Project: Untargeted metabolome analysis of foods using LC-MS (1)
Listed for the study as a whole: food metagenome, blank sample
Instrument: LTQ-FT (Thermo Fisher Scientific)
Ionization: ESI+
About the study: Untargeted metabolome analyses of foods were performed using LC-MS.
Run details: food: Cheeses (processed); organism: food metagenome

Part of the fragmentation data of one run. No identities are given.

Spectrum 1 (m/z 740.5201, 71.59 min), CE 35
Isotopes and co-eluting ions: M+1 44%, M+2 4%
599.492:100

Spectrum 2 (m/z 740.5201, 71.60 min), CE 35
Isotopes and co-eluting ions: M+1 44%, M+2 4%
599.703:14 600.495:100 663.727:3 732.224:2

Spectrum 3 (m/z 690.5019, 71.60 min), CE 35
547.587:2 549.536:100 559.105:3 672.342:2 673.339:3

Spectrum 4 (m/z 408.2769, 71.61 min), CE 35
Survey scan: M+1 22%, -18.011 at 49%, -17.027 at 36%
183.213:6 261.303:8 314.225:14 317.257:7 319.804:6 323.107:8 345.319:7 346.365:10 355.352:14 359.126:33 361.403:8 366.949:11 372.924:11 377.307:11 385.458:12 390.253:100 391.387:34 399.160:13

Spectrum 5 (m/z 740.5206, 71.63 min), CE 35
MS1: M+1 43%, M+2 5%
599.537:100

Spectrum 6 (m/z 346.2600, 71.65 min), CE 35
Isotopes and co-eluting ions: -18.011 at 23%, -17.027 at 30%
106.859:6 151.100:7 194.782:11 215.125:44 218.966:21 239.066:13 239.746:26 241.149:34 251.233:9 255.240:9 275.247:97 281.023:39 293.285:100 304.845:15 328.183:75 329.155:7

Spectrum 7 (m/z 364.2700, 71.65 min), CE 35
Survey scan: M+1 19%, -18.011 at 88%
191.222:14 203.046:20 205.074:10 212.990:8 222.226:19 256.905:15 295.195:7 305.027:19 306.306:12 311.207:10 318.184:8 320.167:17 323.337:8 328.326:12 344.082:7 346.237:100 347.179:10 355.028:6

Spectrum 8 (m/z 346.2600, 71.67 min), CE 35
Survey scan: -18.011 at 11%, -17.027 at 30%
146.999:9 183.072:9 205.156:9 209.229:18 215.807:15 229.101:11 238.977:9 260.952:12 275.332:25 283.127:17 293.261:34 297.188:18 299.843:12 300.747:11 311.110:10 314.949:33 328.215:100 328.982:14

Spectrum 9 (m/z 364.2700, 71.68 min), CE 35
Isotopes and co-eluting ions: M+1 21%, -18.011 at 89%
118.912:9 122.969:9 136.997:16 162.984:8 166.941:7 211.244:7 222.943:15 254.021:7 266.241:41 277.118:16 278.350:23 287.229:8 305.195:12 315.297:51 321.133:22 329.060:7 346.094:100 355.370:17

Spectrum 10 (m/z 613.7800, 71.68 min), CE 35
289.199:15 337.061:14 409.480:26 427.487:21 460.046:16 492.402:17 508.140:12 509.600:33 511.940:15 533.936:12 560.125:23 567.561:25 572.784:15 575.537:77 579.283:20 591.331:30 595.736:100 598.927:76

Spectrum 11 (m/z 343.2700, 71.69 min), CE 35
307.156:4 325.308:100

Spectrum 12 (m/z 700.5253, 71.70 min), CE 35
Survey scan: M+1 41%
266.280:8 337.320:25 362.286:4 364.337:100 682.604:14

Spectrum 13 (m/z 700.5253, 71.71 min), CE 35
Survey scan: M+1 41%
267.300:4 337.381:14 338.387:16 362.357:2 364.334:100 365.299:33 433.441:2 569.028:2 622.441:2 654.655:2 662.706:2 670.744:2 678.866:2 682.744:2 683.570:12

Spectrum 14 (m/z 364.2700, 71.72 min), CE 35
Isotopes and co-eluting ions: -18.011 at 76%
122.925:16 133.084:20 139.090:10 141.153:14 153.046:10 217.185:13 219.146:16 251.916:15 255.211:9 257.770:13 273.154:17 277.112:30 305.284:25 322.987:10 329.117:23 346.194:100 349.414:30 356.210:20

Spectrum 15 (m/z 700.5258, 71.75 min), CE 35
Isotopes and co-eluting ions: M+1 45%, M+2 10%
337.205:29 338.408:9 362.300:6 364.257:100 365.353:57 570.537:3 589.392:2 666.711:2 682.455:7 683.451:18 693.560:3

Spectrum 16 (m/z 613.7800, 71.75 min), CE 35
219.089:21 295.278:25 308.010:50 325.658:20 349.359:39 353.666:22 411.241:35 423.167:15 465.391:19 483.302:22 513.187:23 514.024:29 555.429:17 564.371:41 577.493:76 590.624:31 595.341:100 596.379:44

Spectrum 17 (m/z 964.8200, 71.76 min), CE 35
505.275:28 600.688:44 632.768:57 639.440:10 711.534:32 717.456:10 726.458:54 732.815:62 739.523:35 751.711:45 818.568:25 849.222:13 861.234:24 883.685:20 907.458:100 908.496:34 928.040:30

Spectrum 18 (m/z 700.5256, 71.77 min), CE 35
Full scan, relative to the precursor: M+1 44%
337.290:24 364.317:100 465.245:3 664.105:3 682.673:7 683.382:4

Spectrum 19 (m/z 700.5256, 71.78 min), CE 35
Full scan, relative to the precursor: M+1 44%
267.272:3 337.304:18 338.353:14 362.299:2 364.301:100 365.282:32 377.151:4 603.626:3 652.787:2 682.779:7 683.536:5

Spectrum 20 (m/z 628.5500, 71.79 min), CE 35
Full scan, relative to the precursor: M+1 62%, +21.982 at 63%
280.076:4 327.041:13 355.396:85 362.321:3 369.420:9 383.443:45 411.424:10 467.328:3 475.274:13 495.383:9 523.527:100 550.618:3 554.150:4 561.792:4 589.088:17 591.915:3 603.467:4 610.071:12

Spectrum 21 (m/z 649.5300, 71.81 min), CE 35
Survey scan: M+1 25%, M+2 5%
184.072:91 299.103:9 395.967:23 411.969:21 432.325:9 438.258:30 450.420:8 457.667:8 487.491:25 507.967:18 531.842:24 544.517:14 569.621:8 574.797:13 584.631:12 591.475:13 613.433:11 631.305:100

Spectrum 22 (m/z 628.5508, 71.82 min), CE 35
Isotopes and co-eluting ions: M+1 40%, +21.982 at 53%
184.027:4 355.364:100 383.457:57 406.314:3 464.326:3 475.252:15 523.500:87 532.618:3 540.082:4 553.627:2 570.659:2 583.818:6 586.655:4 588.955:3 610.504:13 611.533:8

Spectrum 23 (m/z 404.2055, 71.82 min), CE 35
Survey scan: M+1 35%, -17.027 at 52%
245.070:2 247.093:2 267.189:3 337.251:30 340.659:5 341.356:4 354.009:5 355.189:100 358.172:3 368.706:3 369.357:6 386.404:32 387.220:97 392.153:2

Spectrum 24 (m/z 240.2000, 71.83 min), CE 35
96.990:12 108.123:22 114.140:33 128.828:5 132.950:23 137.166:6 154.080:10 163.952:10 165.994:26 178.032:18 198.094:33 199.047:73 204.079:69 209.226:12 212.093:75 223.107:100 228.846:49

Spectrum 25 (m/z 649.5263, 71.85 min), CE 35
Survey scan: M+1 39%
177.132:5 184.052:100 201.064:5 430.095:9 476.196:7 477.551:14 487.931:6 489.275:8 491.080:6 516.257:9 523.796:16 589.607:14 599.560:8 604.757:6 629.331:35 630.363:8 631.514:64 632.202:8

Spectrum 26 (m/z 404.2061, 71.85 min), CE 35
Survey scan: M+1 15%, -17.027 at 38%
245.253:6 252.886:3 327.391:2 329.986:3 337.176:25 341.398:7 343.224:3 355.110:61 368.354:3 369.285:5 373.173:7 387.129:100

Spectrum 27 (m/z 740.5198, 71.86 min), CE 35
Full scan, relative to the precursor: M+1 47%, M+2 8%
304.176:3 341.294:3 468.319:3 496.394:3 523.169:2 524.673:3 526.314:5 566.807:3 595.289:5 599.554:4 600.564:16 601.649:100 722.503:4

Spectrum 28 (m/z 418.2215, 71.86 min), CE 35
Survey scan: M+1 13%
265.139:2 266.990:4 281.011:4 337.266:3 355.256:3 369.381:7 387.084:100

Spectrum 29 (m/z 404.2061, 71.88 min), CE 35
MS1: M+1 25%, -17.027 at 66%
245.236:2 327.312:2 337.319:8 341.166:3 355.253:25 369.307:3 387.021:100

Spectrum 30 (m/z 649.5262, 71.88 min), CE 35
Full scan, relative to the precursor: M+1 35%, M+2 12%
184.133:100 334.314:7 343.193:9 351.436:7 418.326:7 457.076:7 473.012:6 508.988:13 518.248:11 572.233:14 596.481:13 612.847:20 616.116:7 616.936:13 627.302:6 631.383:69 632.416:16 640.447:7
